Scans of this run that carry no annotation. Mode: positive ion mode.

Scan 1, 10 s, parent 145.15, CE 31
85.15 | 100; 86.13 | 6; 99.18 | 10; 101.99 | 4; 103.17 | 6; 127.00 | 73

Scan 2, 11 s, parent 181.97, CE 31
105.11 | 5; 133.11 | 43; 134.15 | 100; 135.13 | 42; 136.19 | 7; 163.21 | 14; 163.99 | 37

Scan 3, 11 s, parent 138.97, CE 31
83.20 | 8; 95.11 | 8; 121.06 | 100

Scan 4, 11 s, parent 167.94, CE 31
81.13 | 5; 95.09 | 4; 105.11 | 11; 107.20 | 13; 108.22 | 6; 121.10 | 51; 122.16 | 15; 123.09 | 24; 124.10 | 6; 125.13 | 19; 131.13 | 5; 135.08 | 7; 139.07 | 45; 140.14 | 38; 149.06 | 76; 150.04 | 100; 151.07 | 60

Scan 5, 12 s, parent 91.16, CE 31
73.09 | 100

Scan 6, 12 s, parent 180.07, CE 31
105.16 | 6; 132.23 | 4; 133.10 | 48; 134.12 | 56; 135.18 | 14; 146.97 | 4; 150.98 | 17; 152.12 | 9; 161.09 | 14; 162.01 | 44; 163.13 | 100

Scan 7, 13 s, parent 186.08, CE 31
77.09 | 6; 95.16 | 10; 104.10 | 10; 110.12 | 34; 120.03 | 11; 123.23 | 13; 139.13 | 16; 140.13 | 5; 143.00 | 20; 149.16 | 5; 151.17 | 8; 153.11 | 4; 157.11 | 15; 167.11 | 73; 168.32 | 30; 169.09 | 59; 169.99 | 100

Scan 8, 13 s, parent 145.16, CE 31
85.13 | 100; 86.12 | 6; 99.08 | 9; 103.13 | 6; 127.07 | 66

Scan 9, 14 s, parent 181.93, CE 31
133.13 | 52; 134.11 | 100; 135.10 | 44; 136.08 | 5; 163.33 | 24; 164.01 | 35; 165.01 | 4

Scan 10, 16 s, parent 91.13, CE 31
72.10 | 7; 73.09 | 100; 75.06 | 4

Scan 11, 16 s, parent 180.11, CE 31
105.09 | 5; 133.05 | 60; 134.15 | 66; 135.08 | 17; 151.00 | 10; 152.03 | 13; 161.26 | 12; 161.99 | 31; 163.09 | 100

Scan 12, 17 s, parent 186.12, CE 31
77.12 | 6; 95.12 | 10; 104.12 | 9; 110.08 | 35; 111.20 | 4; 120.02 | 13; 123.20 | 13; 138.16 | 5; 139.10 | 14; 140.14 | 7; 142.96 | 23; 149.12 | 5; 151.13 | 9; 157.19 | 14; 158.10 | 6; 167.09 | 58; 168.24 | 32; 169.06 | 67; 170.03 | 100

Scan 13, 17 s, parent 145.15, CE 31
85.12 | 100; 86.15 | 7; 99.08 | 10; 102.01 | 5; 103.22 | 7; 126.23 | 4; 127.09 | 71

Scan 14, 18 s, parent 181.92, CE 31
133.16 | 47; 134.13 | 100; 135.10 | 42; 136.15 | 6; 163.28 | 19; 164.06 | 29

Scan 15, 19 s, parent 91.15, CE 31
73.12 | 100

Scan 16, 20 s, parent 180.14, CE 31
133.15 | 57; 134.14 | 82; 135.09 | 20; 151.03 | 11; 152.15 | 11; 161.07 | 10; 162.09 | 39; 163.09 | 100

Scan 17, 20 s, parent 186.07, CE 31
77.09 | 7; 95.11 | 11; 104.12 | 12; 110.08 | 37; 111.18 | 5; 120.07 | 15; 123.17 | 13; 126.15 | 4; 138.12 | 7; 139.07 | 17; 140.18 | 4; 141.17 | 5; 142.90 | 21; 149.08 | 7; 151.12 | 10; 153.09 | 5; 157.12 | 17; 158.22 | 7; 167.09 | 75; 168.29 | 35; 169.11 | 65; 170.02 | 100

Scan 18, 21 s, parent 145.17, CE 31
85.12 | 100; 86.13 | 7; 99.20 | 9; 103.18 | 6; 127.03 | 74

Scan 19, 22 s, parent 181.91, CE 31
133.18 | 50; 134.15 | 100; 135.12 | 44; 136.19 | 6; 163.24 | 16; 164.05 | 22

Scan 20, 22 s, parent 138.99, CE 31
81.19 | 4; 83.09 | 8; 93.20 | 4; 95.14 | 8; 121.07 | 100

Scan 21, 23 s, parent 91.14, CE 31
72.00 | 4; 73.13 | 100

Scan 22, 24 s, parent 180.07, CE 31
105.04 | 5; 132.32 | 7; 133.16 | 54; 134.15 | 59; 135.14 | 17; 138.25 | 4; 146.83 | 6; 151.04 | 13; 152.11 | 11; 161.17 | 17; 162.02 | 32; 163.08 | 100

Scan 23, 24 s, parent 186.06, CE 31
77.06 | 5; 95.10 | 10; 104.12 | 10; 110.10 | 29; 111.07 | 5; 120.11 | 12; 123.19 | 13; 138.21 | 4; 139.09 | 13; 140.16 | 4; 142.88 | 17; 149.12 | 5; 151.16 | 9; 157.09 | 15; 158.15 | 5; 167.11 | 61; 168.21 | 23; 169.04 | 50; 170.01 | 100

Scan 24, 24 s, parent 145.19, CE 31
85.11 | 100; 86.12 | 7; 99.11 | 7; 103.19 | 6; 127.02 | 65

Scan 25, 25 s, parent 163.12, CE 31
89.14 | 31; 101.10 | 6; 105.05 | 4; 107.13 | 100; 117.15 | 10; 118.00 | 11; 119.09 | 5; 130.98 | 4; 132.06 | 43; 134.07 | 25; 135.07 | 6; 145.05 | 18; 146.04 | 13; 147.19 | 4

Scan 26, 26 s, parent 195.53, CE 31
89.15 | 9; 133.17 | 7; 135.12 | 5; 149.07 | 9; 150.11 | 5; 151.12 | 12; 152.13 | 6; 154.12 | 7; 163.03 | 42; 163.98 | 100; 167.08 | 27; 168.16 | 4; 177.09 | 47; 178.02 | 32; 179.05 | 10; 180.11 | 8

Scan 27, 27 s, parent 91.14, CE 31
73.13 | 100

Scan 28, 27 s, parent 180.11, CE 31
133.11 | 50; 134.14 | 61; 135.08 | 16; 138.16 | 6; 151.02 | 11; 152.05 | 9; 161.10 | 13; 162.06 | 28; 163.06 | 100

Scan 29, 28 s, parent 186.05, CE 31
77.12 | 7; 95.11 | 10; 104.08 | 9; 110.14 | 35; 111.11 | 6; 120.10 | 11; 123.16 | 12; 138.20 | 5; 139.12 | 14; 140.11 | 8; 142.46 | 5; 143.13 | 13; 149.16 | 7; 151.10 | 7; 153.12 | 4; 157.17 | 19; 158.19 | 4; 167.08 | 72; 168.19 | 32; 169.05 | 61; 170.06 | 100

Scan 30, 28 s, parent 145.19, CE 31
85.13 | 100; 86.19 | 7; 99.08 | 7; 103.18 | 7; 127.03 | 63

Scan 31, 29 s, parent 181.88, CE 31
133.12 | 51; 134.14 | 100; 135.11 | 40; 136.16 | 5; 148.97 | 7; 163.05 | 14; 164.05 | 22

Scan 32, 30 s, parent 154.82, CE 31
81.06 | 5; 93.16 | 34; 95.11 | 13; 97.17 | 6; 99.19 | 7; 108.07 | 8; 109.15 | 48; 110.17 | 16; 111.12 | 5; 112.16 | 4; 113.12 | 7; 119.07 | 6; 123.01 | 12; 126.11 | 7; 127.16 | 18; 136.00 | 43; 137.06 | 100; 145.67 | 12

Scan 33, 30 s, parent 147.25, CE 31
72.14 | 50; 73.22 | 4; 75.15 | 27; 112.12 | 12; 129.16 | 100; 130.16 | 13

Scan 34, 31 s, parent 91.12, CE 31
73.08 | 100

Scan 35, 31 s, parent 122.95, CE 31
57.25 | 7; 67.15 | 5; 79.22 | 30; 81.19 | 100; 94.24 | 21; 95.09 | 60; 104.11 | 10; 105.06 | 19; 115.02 | 6; 123.17 | 17

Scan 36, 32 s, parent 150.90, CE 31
107.09 | 35; 109.14 | 10; 118.03 | 6; 123.18 | 20; 127.23 | 7; 131.99 | 30; 132.99 | 100

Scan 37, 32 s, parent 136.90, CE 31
81.03 | 6; 89.15 | 6; 91.07 | 14; 93.04 | 32; 95.21 | 16; 103.15 | 9; 104.13 | 15; 105.04 | 6; 106.96 | 8; 108.10 | 17; 109.03 | 17; 116.01 | 4; 117.02 | 12; 117.96 | 100; 119.10 | 64; 128.18 | 14

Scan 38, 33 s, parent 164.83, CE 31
107.07 | 4; 108.05 | 5; 117.03 | 5; 118.06 | 29; 119.05 | 8; 120.03 | 4; 121.22 | 8; 123.16 | 7; 131.12 | 9; 131.99 | 100; 133.06 | 21; 134.04 | 54; 136.11 | 10; 137.04 | 6; 145.97 | 66; 147.04 | 75; 150.04 | 9; 165.06 | 11

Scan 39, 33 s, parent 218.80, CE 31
200.85 | 100; 218.77 | 7

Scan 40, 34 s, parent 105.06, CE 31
87.14 | 100

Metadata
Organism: Rattus norvegicus
MS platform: Thermo Q Exactive Orbitrap
Material: brain tissue
Method: positive mode, reversed phase C18-PFP
Run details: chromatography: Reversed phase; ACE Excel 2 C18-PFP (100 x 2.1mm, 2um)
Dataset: Cocaine administration and withdrawal
Repository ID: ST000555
